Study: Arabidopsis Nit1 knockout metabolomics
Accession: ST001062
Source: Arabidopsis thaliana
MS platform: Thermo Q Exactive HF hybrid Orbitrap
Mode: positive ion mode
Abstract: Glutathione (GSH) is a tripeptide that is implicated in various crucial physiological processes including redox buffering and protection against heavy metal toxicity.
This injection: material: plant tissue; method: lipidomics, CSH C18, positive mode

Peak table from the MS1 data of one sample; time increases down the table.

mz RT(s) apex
938.537 374 4.7e5
937.531 374 4.3e5
915.526 374 4.5e6
748.661 374 4.2e6
982.652 374 1.5e6
870.622 374 1.3e6
838.658 374 1.1e6
552.433 374 1.0e6
690.508 374 8.3e5
553.437 374 6.6e5
714.508 374 5.2e5
688.493 375 4.4e5
131.163 375 1.7e6
746.571 375 1.2e6
903.563 375 4.5e5
543.493 376 1.3e6
203.180 376 9.4e5
939.549 376 8.8e5
766.652 376 8.3e5
217.195 376 7.1e5
475.431 376 5.8e5
271.243 376 5.6e5
353.321 376 5.1e5
407.368 376 5.0e5
597.541 376 4.7e5
285.258 376 4.5e5
259.242 376 4.5e5
714.657 376 4.4e5
151.076 376 4.3e5
760.700 377 1.2e6
810.602 377 9.8e5
826.678 377 7.0e5
800.660 377 6.9e5
759.677 377 6.6e5
812.695 377 4.7e5
848.661 377 4.8e5
822.644 377 4.3e5
907.535 378 1.9e6
214.102 378 1.5e6
789.617 379 3.9e6
313.274 379 3.1e6
638.574 379 2.8e6
337.274 379 2.5e6
631.471 379 1.9e6
552.515 379 1.2e6
593.515 379 1.1e6
753.620 379 1.1e6
152.632 379 8.8e5
782.646 379 8.7e5
888.568 379 8.1e5
848.274 379 7.6e5
866.590 379 6.6e5
683.485 379 6.3e5
663.455 379 5.7e5
152.636 379 5.5e5
673.456 379 5.1e5
214.106 380 5.1e5
867.543 381 1.4e6
931.596 381 4.3e5
324.217 383 1.4e6
301.141 384 4.2e6
641.513 384 4.6e6
878.670 384 1.7e6
856.689 384 1.1e6
413.267 384 1.0e6
794.569 384 1.8e6
816.550 384 5.7e5
887.569 384 5.3e5
798.602 384 5.2e5
852.655 385 2.4e6
830.673 386 1.6e6
753.618 386 8.7e5
866.665 386 6.6e5
578.531 386 5.6e5
407.368 386 5.4e5
748.661 386 2.1e6
840.650 386 1.8e6
892.610 386 7.3e5
209.081 386 6.6e5
870.623 387 3.7e6
545.509 387 3.1e6
891.565 387 1.2e6
339.305 387 5.4e5
141.001 388 4.3e6
131.163 388 1.7e6
223.382 389 1.4e6
552.515 389 1.3e6
223.632 389 1.0e6
223.389 389 8.6e5
980.648 389 8.3e5
652.673 389 7.9e5
223.640 389 6.3e5
1000.738 389 5.3e5
974.724 389 4.7e5
875.571 389 4.6e5
820.551 390 5.1e5
420.810 391 4.3e5
279.153 391 5.5e5
568.428 392 3.1e6
641.513 392 2.8e6
